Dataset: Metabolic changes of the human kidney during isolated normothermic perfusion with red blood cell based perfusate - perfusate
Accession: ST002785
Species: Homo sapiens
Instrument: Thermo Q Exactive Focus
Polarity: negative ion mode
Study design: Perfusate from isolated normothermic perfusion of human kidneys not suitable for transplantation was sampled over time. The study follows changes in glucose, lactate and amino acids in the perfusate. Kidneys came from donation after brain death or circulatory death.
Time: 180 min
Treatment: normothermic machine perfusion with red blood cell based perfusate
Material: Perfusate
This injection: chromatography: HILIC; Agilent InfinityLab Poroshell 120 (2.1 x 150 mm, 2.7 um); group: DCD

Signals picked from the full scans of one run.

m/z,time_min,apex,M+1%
337.034,3.91,3.4e4,-
229.119,3.92,7.9e4,-
142.925,3.92,5.0e4,-
497.928,3.92,2.6e4,-
150.887,3.93,1.4e5,-
335.037,3.96,1.0e5,-
261.087,3.96,9.8e4,-
134.936,3.96,2.6e4,-
157.036,3.97,5.2e4,-
113.049,3.97,4.2e4,-
382.010,4.01,1.2e5,-
279.057,4.01,5.0e4,-
267.036,4.01,4.4e4,-
175.047,4.02,2.1e5,-
215.033,4.02,1.2e5,-
212.839,4.02,3.9e4,-
384.007,4.02,2.8e4,-
172.073,4.02,2.7e4,-
437.973,4.03,5.3e4,-
226.996,4.05,7.1e4,-
181.072,4.05,4.9e4,-
162.940,4.06,2.8e4,-
196.903,4.06,6.7e4,-
157.027,4.08,3.0e4,-
192.911,4.10,8.0e4,-
125.024,4.12,8.4e4,-
129.019,4.12,3.7e4,-
117.056,4.12,1.7e5,-
134.854,4.12,3.1e4,-
121.944,4.13,2.1e5,-
134.852,4.14,3.3e4,-
124.984,4.15,8.2e4,-
178.051,4.15,7.2e4,-
214.022,4.16,6.3e4,-
325.055,4.16,3.9e4,-
157.976,4.17,8.8e4,-
201.035,4.18,1.4e5,-
200.041,4.18,3.1e4,-
226.057,4.20,7.0e4,-
138.890,4.20,6.6e4,-
209.949,4.21,4.6e4,-
186.077,4.22,6.1e4,-
155.865,4.22,3.9e4,-
153.868,4.23,6.3e4,-
216.854,4.24,1.1e5,-
256.994,4.25,3.2e4,-
134.937,4.25,3.1e4,-
119.069,4.25,2.6e4,-
233.918,4.27,2.6e4,-
134.853,4.27,3.1e4,-
105.019,4.29,3.8e4,-
130.992,4.31,3.1e4,-
254.997,4.31,2.8e4,-
147.963,4.32,2.6e4,-
86.000,4.34,1.1e5,-
177.905,4.36,5.9e4,-
235.864,4.36,3.0e4,-
357.937,4.38,4.2e4,-
105.019,4.38,3.9e4,-
193.854,4.39,1.1e5,-
105.019,4.41,4.1e4,-
179.902,4.41,3.9e4,-
243.062,4.43,4.8e4,-
148.970,4.46,3.8e4,-
143.868,4.47,3.2e4,-
239.092,4.51,4.0e4,-
174.887,4.52,4.8e4,-
301.238,4.67,2.7e4,-
152.939,4.73,3.7e4,-
223.082,4.74,2.3e5,-
163.061,4.74,5.3e4,-
214.047,4.74,4.9e4,-
123.056,4.91,2.3e5,-
147.005,4.91,4.7e4,-
127.001,4.92,1.7e5,-
96.986,4.92,8.8e4,-
267.073,4.95,5.1e4,-
119.000,4.95,2.7e4,-
407.033,5.01,5.3e4,-
204.924,5.01,3.6e4,-
176.983,5.02,4.9e4,-
99.006,5.04,5.3e4,-
105.019,5.10,4.8e4,-
119.069,5.10,2.7e4,-
201.906,5.13,5.5e4,-
344.037,5.14,3.0e4,-
115.040,5.15,1.4e5,-
187.051,5.15,3.2e4,-
218.876,5.16,2.0e5,-
247.892,5.16,5.1e4,-
220.873,5.19,6.7e4,-
223.020,5.20,3.6e4,-
119.000,5.23,2.6e4,-
192.856,5.24,7.2e4,-
119.070,5.27,2.6e4,-
190.859,5.27,9.8e4,-
89.047,5.28,5.3e4,-
89.003,5.28,4.3e4,-
147.066,5.30,1.1e5,-
89.002,5.31,6.8e4,-
135.045,5.34,4.9e4,-
89.047,5.39,1.1e5,-
89.001,5.39,8.0e4,-
145.050,5.42,4.4e4,-
89.001,5.42,1.1e5,-
157.012,5.43,1.0e5,-
92.034,5.43,4.0e4,-
134.080,5.44,3.8e4,-
221.104,5.45,2.0e5,13
315.254,5.45,4.5e4,-
191.107,5.45,4.0e4,-
350.076,5.45,2.7e4,-
119.000,5.45,2.6e4,-
89.002,5.45,1.4e5,-
215.074,5.45,2.9e4,-
183.934,5.47,7.0e4,-
228.205,5.47,3.4e4,-
92.034,5.47,3.6e4,-
118.927,5.47,2.7e4,-
89.006,5.47,2.6e4,-
89.047,5.48,1.5e5,-
248.080,5.48,3.0e4,-
186.975,5.49,3.9e4,-
161.913,5.50,2.4e5,-
162.982,5.50,6.4e4,-
161.108,5.51,1.2e5,-
192.078,5.51,5.0e4,-
217.854,5.51,2.9e4,-
180.078,5.52,6.0e4,-
92.034,5.52,4.7e4,-
144.111,5.52,2.9e4,-
89.043,5.52,2.6e4,-
89.003,5.55,1.1e5,-
206.994,5.55,2.9e4,-
89.002,5.55,1.7e5,-
313.051,5.55,5.6e4,-
224.104,5.56,3.2e4,-
136.899,5.56,2.6e4,-
125.001,5.58,9.7e4,-
270.975,5.58,4.4e4,-
254.221,5.58,2.9e4,-
221.067,5.58,2.6e4,-
258.997,5.59,4.4e4,-
89.006,5.59,3.4e4,-
221.012,5.61,8.3e4,-
276.135,5.61,2.7e4,-
152.054,5.61,2.6e4,-
89.001,5.61,1.5e5,-
92.034,5.61,3.7e4,-
89.046,5.62,1.7e5,-
148.980,5.62,1.4e5,-
173.006,5.62,3.1e4,-
83.025,5.63,2.8e4,-
89.003,5.64,1.2e5,-
201.122,5.64,7.8e4,-
175.124,5.64,7.5e4,-
174.002,5.64,1.9e5,-
188.949,5.64,1.4e5,-
189.046,5.64,1.4e5,-
243.968,5.64,4.9e4,-
126.998,5.65,3.7e4,-
133.031,5.65,9.5e4,-
151.061,5.65,6.9e4,-
174.056,5.66,6.6e4,-
118.927,5.66,3.2e4,-
162.914,5.66,3.2e4,-
288.986,5.66,1.9e5,-
214.946,5.66,4.5e4,-
148.096,5.67,1.1e5,-
194.093,5.67,6.4e4,-
132.035,5.67,2.8e4,-
227.130,5.67,2.7e4,-
289.986,5.67,2.6e4,-
115.921,5.68,9.0e4,-
377.113,5.68,4.6e4,-
91.031,5.68,2.6e4,-
92.034,5.69,4.2e4,-
199.998,5.69,2.7e4,-
215.138,5.69,5.2e4,-
253.119,5.69,4.5e4,-
105.019,5.69,4.3e4,-
211.009,5.69,3.2e4,-
239.104,5.70,4.6e4,-
156.057,5.70,2.7e4,-
126.905,5.71,4.3e4,-
147.056,5.71,3.9e4,-
158.956,5.71,8.8e4,-
210.088,5.72,1.4e5,-
287.989,5.72,5.5e4,-
174.040,5.72,4.9e4,-
186.923,5.72,3.1e4,-
213.004,5.74,7.8e4,-
346.944,5.74,2.8e4,-
89.047,5.74,1.7e5,-
131.061,5.74,4.4e4,-
135.031,5.74,2.8e4,-
134.031,5.74,2.6e4,-
235.120,5.75,5.8e4,-
150.075,5.75,4.3e4,-
209.130,5.75,3.2e4,-
